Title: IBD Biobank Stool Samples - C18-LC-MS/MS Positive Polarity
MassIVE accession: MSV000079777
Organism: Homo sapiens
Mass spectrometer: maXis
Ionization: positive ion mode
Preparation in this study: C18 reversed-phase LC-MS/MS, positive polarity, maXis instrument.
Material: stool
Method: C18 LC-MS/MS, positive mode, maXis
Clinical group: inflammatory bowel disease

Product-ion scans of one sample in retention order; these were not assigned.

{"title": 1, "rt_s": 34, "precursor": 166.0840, "peakList": {"91.0530": 7, "93.0695": 3, "102.0450": 6, "103.0529": 83, "104.0556": 10, "107.0472": 2, "110.0351": 1, "117.0567": 1, "118.0634": 5, "119.0703": 4, "120.0791": 100, "121.0817": 11}}

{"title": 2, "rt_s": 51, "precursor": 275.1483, "peakList": {"100.0226": 61, "105.0299": 55, "110.0720": 73, "110.1009": 58, "110.9787": 64, "115.8750": 64, "116.0655": 58, "122.0556": 58, "128.0562": 58, "129.0734": 100, "129.1027": 67, "135.1121": 64, "136.0577": 57, "140.0678": 64, "144.0479": 54, "147.0574": 59, "148.0522": 54, "158.0971": 87, "165.0960": 55, "166.0705": 55, "167.0703": 56, "168.0763": 55, "168.0988": 55, "169.0423": 85, "173.1306": 55, "175.1281": 59, "179.0489": 60, "185.1109": 83, "195.0875": 55, "195.1569": 64, "203.0548": 58, "208.1107": 61, "215.1285": 77, "229.1064": 57, "229.1275": 74, "231.1136": 83}}

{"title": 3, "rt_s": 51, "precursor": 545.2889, "peakList": {"116.0719": 21, "150.0605": 16, "157.0793": 16, "167.0794": 26, "169.0975": 20, "173.1281": 73, "174.1252": 14, "183.0531": 15, "185.0858": 16, "198.0918": 26, "201.1230": 48, "201.1493": 15, "203.1018": 100, "204.0672": 15, "217.0799": 15, "221.0549": 22, "227.1381": 17, "239.1427": 17, "245.1027": 17, "254.1421": 16, "264.0106": 16, "272.1604": 69, "272.2028": 15, "280.9791": 15, "282.0096": 15, "305.9955": 15, "325.0992": 15, "335.1591": 22, "343.1843": 21, "344.0953": 17, "345.1741": 15, "347.0995": 15, "349.9792": 16, "388.1296": 17, "448.2128": 14, "511.2419": 15}}

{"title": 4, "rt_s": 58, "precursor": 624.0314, "peakList": {"125.9915": 1, "269.9389": 2, "289.9419": 2, "292.9183": 1, "309.9499": 1, "331.9512": 3, "333.9487": 1, "349.9621": 1, "351.9597": 2, "353.9550": 1, "393.9687": 5, "413.9751": 3, "415.9762": 2, "455.9868": 3, "475.9956": 5, "477.9883": 6, "478.9883": 1, "540.0053": 17, "541.0077": 2, "558.0161": 5, "622.0293": 100, "624.0349": 3}}

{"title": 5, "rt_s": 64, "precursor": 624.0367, "peakList": {"269.9329": 2, "287.9464": 1, "289.9428": 2, "290.9267": 1, "329.9570": 1, "331.9530": 2, "349.9679": 1, "351.9604": 1, "352.9443": 1, "371.9655": 1, "373.9659": 1, "393.9714": 4, "395.9655": 1, "413.9720": 3, "415.9695": 3, "455.9880": 3, "457.9833": 2, "475.9918": 3, "476.9958": 1, "477.9879": 6, "540.0054": 15, "540.0814": 1, "541.0103": 2, "558.0148": 5, "622.0294": 100, "624.0344": 3}}

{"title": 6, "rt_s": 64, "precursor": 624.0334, "peakList": {"208.9645": 1, "269.9385": 2, "289.9401": 1, "290.9299": 1, "329.9590": 2, "331.9511": 3, "351.9605": 2, "353.9505": 1, "373.9623": 1, "393.9706": 4, "395.9636": 1, "413.9727": 3, "415.9718": 3, "455.9864": 4, "457.9829": 2, "475.9913": 3, "477.9872": 6, "478.9866": 1, "540.0057": 14, "541.0087": 3, "558.0149": 4, "622.0284": 100, "624.0344": 3}}

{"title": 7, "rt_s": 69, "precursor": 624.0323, "peakList": {"247.9307": 1, "269.9366": 1, "289.9417": 2, "290.9306": 1, "329.9600": 1, "331.9536": 3, "333.9484": 1, "351.9597": 2, "354.9409": 1, "393.9702": 4, "413.9750": 3, "415.9712": 5, "455.9879": 5, "457.9735": 2, "475.9903": 4, "477.9924": 4, "540.0065": 17, "541.0051": 2, "558.0157": 4, "622.0292": 100, "624.0324": 5}}

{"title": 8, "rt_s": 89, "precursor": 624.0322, "peakList": {"267.9422": 1, "269.9365": 1, "274.9370": 1, "287.9467": 1, "290.9250": 1, "331.9514": 2, "333.9481": 1, "351.9567": 2, "353.9550": 1, "373.9711": 1, "391.9763": 1, "393.9692": 4, "413.9746": 2, "415.9707": 2, "455.9852": 3, "457.9824": 1, "475.9980": 4, "477.9895": 5, "540.0042": 12, "541.0075": 2, "558.0156": 5, "602.0235": 1, "622.0296": 100, "624.0317": 3}}

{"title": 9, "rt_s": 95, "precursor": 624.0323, "peakList": {"125.9941": 2, "247.9300": 1, "265.9472": 1, "269.9344": 2, "287.9461": 2, "288.9312": 1, "289.9422": 2, "311.9467": 1, "329.9582": 1, "331.9555": 3, "351.9579": 3, "373.9648": 1, "393.9689": 4, "394.9742": 1, "413.9755": 3, "414.9605": 1, "415.9725": 4, "455.9861": 3, "457.9803": 1, "475.9916": 5, "477.9879": 6, "540.0057": 15, "541.0078": 2, "558.0150": 6, "622.0298": 100, "624.0300": 4}}

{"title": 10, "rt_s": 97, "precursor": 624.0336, "peakList": {"168.0022": 1, "267.9354": 1, "289.9437": 2, "291.9381": 1, "309.9494": 1, "331.9518": 2, "333.9506": 1, "351.9623": 1, "352.9417": 1, "353.9545": 2, "373.9610": 2, "393.9696": 5, "395.9627": 1, "413.9799": 3, "415.9706": 3, "455.9890": 2, "457.9814": 2, "475.9918": 4, "477.9895": 5, "478.9958": 1, "540.0071": 17, "541.0052": 3, "558.0160": 7, "559.0253": 2, "622.0289": 100, "624.0294": 2}}

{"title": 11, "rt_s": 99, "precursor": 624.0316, "peakList": {"125.9898": 1, "269.9366": 1, "274.9301": 2, "289.9427": 1, "290.9289": 1, "291.9370": 1, "311.9464": 2, "329.9568": 1, "331.9510": 2, "349.9602": 1, "351.9603": 2, "353.9543": 2, "373.9647": 1, "393.9689": 4, "411.9788": 2, "413.9769": 2, "415.9707": 3, "455.9861": 4, "457.9842": 1, "475.9921": 3, "477.9868": 6, "478.9783": 1, "540.0033": 16, "541.0104": 2, "558.0140": 6, "559.0177": 1, "622.0283": 100, "624.0328": 4}}

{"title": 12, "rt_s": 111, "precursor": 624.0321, "peakList": {"125.9908": 1, "269.9324": 1, "274.9274": 1, "287.9481": 1, "288.9368": 1, "289.9419": 1, "290.9259": 1, "291.9365": 2, "331.9542": 2, "351.9594": 2, "373.9603": 1, "393.9684": 4, "413.9762": 2, "415.9715": 3, "455.9830": 3, "457.9869": 1, "475.9948": 3, "477.9902": 6, "540.0043": 16, "541.0064": 2, "558.0170": 6, "622.0302": 100, "624.0331": 2}}

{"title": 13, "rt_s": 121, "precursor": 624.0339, "peakList": {"125.9897": 1, "245.9367": 1, "269.9376": 2, "287.9444": 1, "289.9444": 2, "290.9251": 1, "291.9385": 2, "311.9468": 1, "331.9527": 2, "349.9572": 1, "351.9580": 3, "352.9440": 2, "353.9570": 1, "373.9655": 1, "393.9675": 5, "395.9680": 1, "413.9744": 3, "415.9707": 3, "455.9877": 5, "457.9776": 1, "475.9942": 5, "477.9904": 7, "478.9800": 1, "540.0058": 19, "541.0045": 3, "558.0203": 6, "622.0285": 100, "624.0331": 4}}

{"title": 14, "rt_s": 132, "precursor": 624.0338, "peakList": {"125.9922": 1, "269.9344": 2, "274.9307": 1, "287.9498": 1, "289.9431": 1, "290.9241": 1, "291.9378": 2, "311.9449": 1, "329.9576": 2, "331.9537": 4, "333.9502": 1, "349.9604": 2, "351.9584": 3, "353.9572": 1, "373.9666": 1, "393.9697": 5, "395.9704": 2, "413.9745": 3, "415.9735": 3, "455.9871": 5, "457.9843": 2, "475.9934": 3, "477.9887": 9, "478.9827": 2, "540.0066": 16, "541.0086": 3, "558.0147": 6, "622.0298": 100, "624.0341": 5}}

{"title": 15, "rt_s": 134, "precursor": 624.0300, "peakList": {"125.9914": 1, "245.9347": 1, "248.9806": 1, "287.9461": 1, "289.9417": 1, "290.9270": 1, "329.9594": 1, "331.9482": 2, "351.9562": 2, "353.9500": 2, "373.9627": 1, "393.9720": 4, "395.9646": 2, "413.9737": 2, "415.9693": 2, "416.9640": 1, "455.9841": 4, "457.9868": 2, "475.9904": 4, "477.9867": 6, "478.9837": 1, "540.0057": 16, "541.0082": 3, "558.0143": 4, "622.0293": 100, "624.0320": 2}}

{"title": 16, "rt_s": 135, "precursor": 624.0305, "peakList": {"269.9351": 1, "274.9296": 1, "287.9488": 1, "289.9399": 2, "331.9530": 3, "333.9538": 1, "351.9630": 1, "352.9361": 1, "353.9544": 1, "391.9760": 1, "393.9683": 4, "394.9751": 1, "395.9646": 1, "413.9722": 3, "415.9735": 3, "455.9832": 2, "457.9784": 1, "475.9910": 5, "477.9879": 5, "540.0045": 16, "541.0073": 1, "558.0149": 6, "622.0287": 100, "624.0366": 3}}

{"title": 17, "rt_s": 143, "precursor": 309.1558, "peakList": {"106.9269": 14, "110.0710": 16, "118.0398": 18, "118.0701": 15, "119.0700": 14, "129.0245": 27, "134.0550": 17, "136.1042": 14, "138.0367": 19, "145.0459": 20, "146.0362": 20, "151.0383": 37, "152.0353": 15, "153.0540": 17, "167.0700": 18, "173.0535": 24, "175.1153": 18, "177.0459": 23, "180.0845": 19, "181.0484": 83, "182.0516": 18, "203.0698": 16, "216.0383": 17, "225.0751": 100, "231.0636": 44, "240.0352": 20, "242.0225": 23, "242.0534": 34, "242.0968": 25, "247.0611": 17, "259.0284": 18, "260.0698": 21, "261.0349": 14, "271.0855": 17, "275.0900": 89, "276.0960": 43}}

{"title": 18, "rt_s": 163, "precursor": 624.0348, "peakList": {"245.9332": 1, "269.9384": 1, "287.9449": 1, "290.9222": 1, "329.9565": 2, "331.9505": 2, "351.9604": 2, "373.9609": 1, "393.9706": 4, "413.9783": 3, "415.9742": 3, "455.9861": 3, "475.9933": 3, "477.9872": 7, "478.9870": 1, "540.0037": 15, "541.0052": 2, "558.0132": 6, "559.0137": 1, "622.0290": 100, "622.1380": 2, "624.0300": 3}}

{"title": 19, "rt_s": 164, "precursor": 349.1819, "peakList": {"98.1351": 7, "107.0645": 6, "108.0676": 6, "109.0772": 5, "110.0739": 6, "112.0219": 6, "112.8735": 5, "123.0919": 39, "132.0986": 5, "135.0648": 5, "139.0932": 6, "145.0995": 7, "146.0060": 5, "148.1152": 5, "149.0698": 5, "153.0894": 7, "157.0741": 5, "157.0997": 6, "182.0637": 5, "188.0721": 6, "188.1111": 5, "191.0716": 5, "193.2097": 6, "194.0810": 7, "200.1076": 9, "204.0758": 6, "209.0782": 6, "215.0585": 7, "222.0254": 6, "232.1093": 5, "243.0470": 6, "249.1651": 6, "254.0490": 6, "272.1566": 6, "280.1118": 7, "349.1832": 100}}

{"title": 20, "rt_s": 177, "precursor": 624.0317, "peakList": {"125.9889": 2, "208.9648": 1, "245.9359": 1, "289.9425": 1, "291.9357": 1, "292.9257": 1, "309.9531": 1, "329.9645": 1, "331.9567": 3, "351.9560": 3, "353.9543": 1, "354.9408": 1, "371.9653": 1, "373.9633": 1, "393.9706": 5, "413.9726": 2, "415.9695": 3, "416.9628": 2, "455.9846": 3, "457.9792": 1, "475.9913": 4, "477.9897": 7, "540.0043": 17, "541.0080": 2, "542.0092": 1, "558.0184": 6, "559.0128": 1, "620.2429": 1, "622.0291": 100, "624.0278": 3}}

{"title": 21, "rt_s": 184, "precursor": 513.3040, "peakList": {"110.0772": 16, "120.0807": 20, "125.0649": 12, "137.0774": 12, "148.0934": 13, "157.1343": 14, "169.1367": 11, "173.0916": 16, "174.0198": 11, "178.0893": 15, "185.1302": 20, "186.0888": 12, "195.0847": 12, "213.1223": 19, "215.0844": 12, "215.1080": 12, "215.1386": 100, "216.1400": 32, "242.0996": 13, "252.0992": 20, "260.1651": 13, "268.0827": 17, "280.1212": 18, "283.1390": 16, "284.0797": 13, "295.1286": 24, "298.1877": 12, "299.1727": 18, "300.1673": 15, "306.0824": 13, "325.0993": 14, "326.1431": 13, "331.1447": 12, "383.1877": 15, "432.7197": 12, "508.2306": 15}}

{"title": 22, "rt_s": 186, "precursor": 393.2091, "peakList": {"111.0934": 2, "120.0808": 1, "123.0884": 1, "159.1060": 1, "166.1014": 2, "181.0540": 2, "203.1110": 1, "204.0872": 2, "215.0498": 1, "215.1022": 1, "216.0885": 16, "217.0916": 3, "218.1018": 2, "219.1068": 1, "228.1027": 1, "230.1031": 4, "231.1059": 1, "240.0868": 6, "241.0954": 3, "242.0774": 1, "242.1063": 1, "259.0667": 1, "260.0883": 1, "268.0910": 1, "272.1106": 1, "286.0868": 1, "288.0469": 1, "300.1074": 11, "301.1193": 1, "305.1264": 1, "311.0885": 1, "311.1642": 1, "327.1682": 2, "329.1788": 1, "347.1905": 2, "393.2090": 100}}

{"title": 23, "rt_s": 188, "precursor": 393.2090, "peakList": {"104.0564": 1, "110.0719": 1, "111.0928": 1, "120.0826": 1, "123.0942": 1, "133.0763": 1, "136.0744": 1, "147.0449": 1, "156.0742": 1, "203.0783": 1, "204.0883": 2, "215.0795": 1, "216.0871": 18, "217.0885": 2, "218.0999": 1, "227.0703": 1, "229.0915": 1, "230.1039": 3, "231.1049": 1, "233.1013": 1, "240.0869": 7, "241.0914": 2, "242.0921": 1, "246.0944": 2, "247.1023": 1, "259.1007": 1, "267.1041": 1, "268.0801": 1, "272.1141": 1, "300.1079": 10, "301.1094": 2, "311.1587": 1, "327.1538": 1, "333.1166": 1, "347.1293": 1, "393.2094": 100}}

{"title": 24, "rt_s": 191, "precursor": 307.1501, "peakList": {"112.0879": 22, "115.0563": 21, "120.0778": 22, "124.0769": 15, "133.0973": 22, "136.0674": 24, "147.0380": 32, "147.1208": 74, "162.0466": 20, "163.1151": 32, "173.0490": 17, "173.0984": 20, "174.0646": 27, "174.0917": 17, "197.0933": 29, "201.0532": 20, "206.1005": 15, "234.0678": 17, "235.0620": 20, "236.0769": 24, "237.0851": 18, "247.0689": 20, "250.0583": 18, "251.0874": 17, "252.0738": 24, "253.0784": 23, "262.0472": 16, "265.0769": 18, "267.0975": 26, "277.0783": 22, "278.0482": 68, "279.0545": 21, "291.0637": 18, "293.0722": 74, "294.0737": 18, "295.0895": 100}}

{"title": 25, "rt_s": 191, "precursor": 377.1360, "peakList": {"120.0770": 21, "129.1019": 9, "130.0832": 11, "136.0704": 9, "139.0327": 7, "172.0811": 30, "173.0326": 16, "179.0307": 8, "182.0752": 8, "185.0999": 9, "190.0854": 7, "198.0590": 14, "211.0637": 7, "212.1048": 7, "214.0911": 10, "216.0704": 16, "217.0751": 11, "221.0941": 8, "227.1076": 9, "233.1230": 8, "242.0784": 10, "243.0205": 12, "243.0799": 100, "244.0863": 8, "249.1016": 9, "261.1538": 8, "288.1208": 9, "293.0685": 9, "295.0969": 9, "298.0552": 8, "317.1749": 8, "321.0650": 8, "335.0948": 8, "359.1242": 9, "362.2059": 9, "375.1537": 11}}

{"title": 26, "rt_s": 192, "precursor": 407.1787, "peakList": {"100.0143": 6, "110.0704": 8, "111.0431": 4, "112.0823": 5, "121.0818": 4, "123.1068": 4, "129.0985": 6, "129.1155": 5, "139.1153": 5, "140.0645": 4, "150.0703": 5, "155.0788": 5, "161.0991": 4, "179.0878": 7, "191.0660": 4, "193.0922": 5, "208.0599": 4, "220.0991": 5, "229.0729": 5, "231.0880": 5, "231.1242": 5, "251.0515": 5, "253.1186": 7, "262.0797": 5, "264.1077": 5, "265.2039": 4, "276.1145": 5, "301.1110": 5, "305.0799": 6, "317.8286": 4, "320.1148": 5, "337.1925": 7, "349.1729": 21, "373.0560": 7, "382.2026": 5, "407.1794": 100}}

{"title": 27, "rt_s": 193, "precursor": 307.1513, "peakList": {"112.0826": 10, "129.1087": 12, "130.0942": 13, "147.1197": 44, "148.0461": 7, "151.0362": 8, "173.0502": 7, "173.0994": 23, "175.0316": 11, "186.0256": 9, "201.0498": 11, "206.0686": 9, "207.0747": 11, "217.0594": 9, "222.0615": 7, "234.0639": 11, "235.0701": 26, "236.0762": 6, "237.0869": 7, "250.0549": 10, "252.0721": 11, "253.0780": 8, "262.0529": 7, "263.0644": 27, "264.0673": 7, "265.0768": 9, "267.0952": 22, "268.0926": 7, "277.0803": 16, "278.0509": 100, "279.0529": 23, "289.0399": 8, "293.0723": 63, "294.0775": 13, "295.0895": 42, "296.0901": 11}}

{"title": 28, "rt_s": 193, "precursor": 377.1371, "peakList": {"93.0399": 5, "114.0567": 4, "129.1016": 5, "130.0679": 4, "136.0733": 5, "141.0499": 5, "150.0530": 7, "159.0865": 4, "164.0725": 5, "170.0663": 6, "172.0807": 19, "173.1057": 8, "174.0266": 4, "176.0753": 4, "189.0971": 5, "198.0617": 16, "199.1028": 4, "200.0775": 13, "204.0942": 6, "205.0995": 4, "208.1006": 4, "216.0716": 12, "223.0538": 6, "223.0959": 6, "230.0804": 5, "234.0684": 5, "243.0816": 100, "244.0829": 14, "263.1143": 5, "269.0771": 5, "283.0628": 6, "293.0772": 8, "335.1614": 4, "359.1181": 12, "359.1277": 13, "377.1334": 32}}

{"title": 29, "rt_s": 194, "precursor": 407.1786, "peakList": {"91.0509": 9, "110.0695": 21, "122.0706": 9, "123.0413": 12, "131.0838": 9, "135.1035": 9, "152.0691": 10, "159.0831": 12, "164.9955": 9, "165.1064": 11, "167.0931": 10, "168.0582": 9, "177.0631": 12, "179.0645": 9, "181.0819": 11, "195.0574": 10, "203.0788": 9, "234.0745": 11, "235.1004": 10, "236.0744": 10, "280.1863": 9, "281.1231": 10, "289.0535": 10, "292.1362": 9, "293.0755": 9, "297.1233": 10, "302.0726": 10, "304.1282": 11, "312.0762": 9, "346.1211": 10, "346.1935": 9, "349.1745": 27, "350.1765": 10, "355.0473": 11, "388.0940": 10, "407.1782": 100}}

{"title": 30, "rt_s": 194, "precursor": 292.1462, "peakList": {"107.0457": 15, "113.0678": 18, "120.0773": 15, "129.1069": 19, "130.0932": 26, "139.0550": 13, "143.0445": 28, "147.1205": 53, "157.1043": 22, "171.0404": 26, "173.0967": 50, "177.1009": 13, "178.0746": 27, "179.0804": 20, "188.1014": 13, "189.0664": 26, "191.0826": 24, "207.0770": 52, "208.0795": 14, "209.0894": 20, "219.0734": 47, "222.0610": 15, "225.0624": 13, "230.0745": 14, "235.0685": 39, "236.0757": 21, "237.0809": 45, "238.0862": 15, "247.0687": 55, "250.0551": 25, "253.0782": 14, "263.0626": 90, "264.0645": 32, "265.0774": 100, "266.0833": 31, "278.0487": 32}}

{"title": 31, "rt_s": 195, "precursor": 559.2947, "peakList": {"76.9901": 9, "143.1141": 38, "157.0939": 19, "169.1352": 14, "169.1885": 9, "171.1055": 19, "185.0869": 11, "187.1357": 16, "188.8319": 9, "203.0956": 14, "209.0764": 9, "215.1333": 100, "216.1374": 15, "228.2537": 9, "232.0199": 9, "240.1287": 21, "257.8433": 9, "265.1266": 10, "282.1392": 17, "287.0846": 11, "290.1526": 12, "299.1591": 12, "300.1396": 28, "303.1774": 12, "309.1487": 12, "327.0231": 9, "327.1506": 9, "354.1836": 9, "380.1704": 10, "424.2121": 9, "450.6596": 11, "461.2748": 11, "491.8275": 10, "541.2609": 10, "557.1567": 9, "559.3002": 12}}

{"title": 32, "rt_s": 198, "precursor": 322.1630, "peakList": {"113.0656": 18, "114.0560": 20, "120.0819": 31, "123.0414": 19, "129.1136": 16, "133.0275": 18, "138.0315": 38, "139.0387": 53, "147.1243": 78, "149.0590": 17, "153.0543": 100, "158.0349": 18, "159.0419": 18, "163.0396": 28, "173.1013": 57, "174.1080": 21, "179.9989": 19, "183.0608": 21, "195.0846": 15, "201.0521": 18, "209.0750": 18, "210.0822": 19, "217.1367": 23, "233.0551": 18, "237.0970": 16, "261.0546": 20, "262.1135": 17, "264.0731": 16, "265.0852": 23, "286.8098": 16, "292.0728": 27, "293.0791": 47, "294.0853": 17, "307.0947": 29, "308.0658": 70, "309.0729": 19}}

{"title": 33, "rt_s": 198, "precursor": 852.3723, "peakList": {"159.0909": 100, "159.1148": 22, "187.0991": 44, "217.0797": 34, "233.2225": 18, "260.1341": 43, "260.1700": 23, "270.1378": 42, "271.0427": 19, "271.1242": 21, "274.1095": 54, "288.1495": 50, "330.1709": 28, "361.1446": 23, "376.4163": 18, "398.0884": 18, "428.2181": 22, "429.2063": 26, "446.2406": 42, "447.7163": 19, "451.1802": 26, "456.2263": 37, "457.2265": 18, "472.2055": 18, "486.1942": 35, "497.2488": 20, "547.1984": 21, "555.2347": 22, "565.2112": 40, "666.2706": 24, "690.2913": 23, "692.3069": 18, "760.3147": 27, "777.3485": 18, "834.3721": 20, "852.3635": 33}}

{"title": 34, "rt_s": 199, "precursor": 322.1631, "peakList": {"107.0515": 30, "110.0380": 23, "121.0660": 44, "130.0943": 34, "132.0842": 37, "135.0497": 36, "138.0614": 30, "139.0375": 58, "147.1240": 100, "149.0624": 24, "153.0526": 83, "154.0558": 35, "163.0372": 47, "173.0576": 24, "173.1047": 73, "174.0905": 23, "175.0358": 25, "201.0495": 82, "205.0648": 37, "214.1011": 48, "218.0643": 27, "220.9928": 40, "223.0721": 25, "233.0611": 31, "233.9950": 31, "234.0593": 36, "234.0903": 23, "249.0572": 23, "265.0836": 48, "292.0703": 27, "293.0749": 45, "295.0961": 31, "296.0913": 23, "307.0937": 44, "308.0728": 39, "309.0671": 30}}

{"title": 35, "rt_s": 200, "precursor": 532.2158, "peakList": {"143.0279": 5, "143.1120": 4, "166.0823": 4, "167.0904": 4, "201.1204": 6, "205.0114": 4, "209.0958": 4, "219.0841": 4, "231.0648": 5, "233.0586": 6, "263.0636": 5, "265.0872": 5, "275.0904": 17, "276.0966": 5, "282.0796": 5, "293.0808": 6, "297.1117": 8, "298.1140": 4, "305.1284": 4, "310.0793": 4, "315.1273": 4, "317.0993": 4, "323.0774": 4, "323.1559": 3, "325.1073": 6, "326.1086": 3, "331.1807": 4, "342.1115": 11, "342.1695": 4, "357.1333": 5, "427.1414": 3, "469.1951": 4, "473.1425": 100, "474.1453": 30, "475.1411": 5, "532.2139": 10}}

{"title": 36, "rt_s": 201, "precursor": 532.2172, "peakList": {"107.0481": 3, "114.1018": 8, "157.1306": 4, "166.0859": 4, "173.0916": 4, "181.0539": 4, "185.0638": 3, "192.0940": 3, "201.1192": 4, "205.0183": 4, "219.0779": 3, "231.0669": 8, "233.1054": 5, "237.0904": 4, "250.0583": 4, "260.0690": 5, "265.0834": 9, "271.0962": 4, "272.1795": 4, "273.0740": 3, "275.0580": 5, "275.0891": 23, "293.0801": 10, "297.1098": 10, "311.0861": 4, "319.1262": 6, "325.1013": 7, "342.1079": 8, "343.1121": 4, "344.1272": 4, "355.1224": 5, "357.1726": 4, "473.1437": 100, "474.1425": 31, "475.1479": 9, "532.2151": 8}}

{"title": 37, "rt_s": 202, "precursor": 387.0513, "peakList": {"103.0541": 4, "107.0488": 9, "120.0784": 4, "121.0639": 25, "123.0904": 5, "136.0746": 5, "146.0900": 4, "149.0583": 11, "166.9767": 5, "176.9997": 11, "184.9866": 4, "187.0031": 8, "194.1022": 7, "195.0082": 5, "202.9767": 14, "218.9958": 16, "220.0896": 4, "220.9890": 100, "221.9928": 12, "222.9947": 6, "223.0184": 8, "223.9915": 5, "230.9847": 22, "234.9716": 8, "238.9998": 55, "240.0000": 5, "241.0009": 10, "241.0378": 5, "248.1535": 5, "265.1741": 19, "309.0170": 5, "333.0159": 6, "351.0310": 39, "352.0330": 9, "369.0420": 6, "387.0471": 7}}

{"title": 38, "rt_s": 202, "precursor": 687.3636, "peakList": {"157.0582": 17, "158.0953": 12, "168.0803": 13, "171.1082": 7, "186.0859": 15, "215.1382": 100, "215.1738": 7, "216.1393": 9, "244.0934": 14, "254.1494": 11, "271.1743": 7, "281.1596": 8, "282.1462": 18, "299.1717": 38, "300.1674": 7, "302.1684": 11, "341.1888": 13, "351.1613": 7, "352.1617": 8, "353.1827": 9, "355.1077": 8, "357.0903": 14, "357.1746": 7, "358.0993": 9, "368.1924": 12, "369.1741": 11, "373.1181": 9, "410.2133": 8, "419.1998": 7, "420.1873": 8, "437.2149": 13, "455.2194": 9, "473.2346": 13, "669.3549": 16, "670.3569": 11, "687.3651": 33}}

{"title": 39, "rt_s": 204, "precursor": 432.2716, "peakList": {"103.0490": 7, "121.0647": 7, "133.0826": 100, "134.0888": 9, "142.0776": 7, "148.0687": 9, "149.0573": 8, "149.0839": 8, "157.1104": 7, "159.0817": 10, "177.0158": 11, "177.1093": 38, "182.0520": 7, "187.0977": 7, "187.1366": 9, "192.1002": 7, "196.0760": 8, "197.0388": 10, "201.1124": 7, "205.0125": 22, "213.0553": 7, "213.1288": 9, "223.0199": 20, "227.0850": 7, "239.1343": 8, "241.0327": 15, "265.0454": 9, "274.1025": 7, "289.0540": 8, "327.1885": 14, "340.0263": 10, "340.1229": 8, "371.2055": 9, "389.1308": 7, "395.1948": 10, "415.2487": 18}}

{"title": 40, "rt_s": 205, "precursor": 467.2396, "peakList": {"103.0591": 10, "120.0773": 100, "121.0633": 12, "121.0794": 12, "123.0460": 11, "133.9119": 10, "149.0523": 12, "159.0897": 22, "165.0060": 10, "174.1370": 9, "176.0544": 13, "176.1039": 65, "186.0868": 12, "187.1127": 18, "187.1391": 76, "197.1231": 27, "203.1138": 22, "214.0759": 13, "215.1346": 22, "216.1019": 13, "219.1298": 26, "221.1236": 69, "222.1305": 12, "231.1067": 50, "235.1160": 10, "239.1073": 10, "241.0253": 13, "247.1405": 17, "249.1205": 33, "292.0899": 13, "299.1643": 11, "302.1540": 10, "329.1553": 11, "344.1821": 17, "387.0415": 12, "432.1035": 11}}
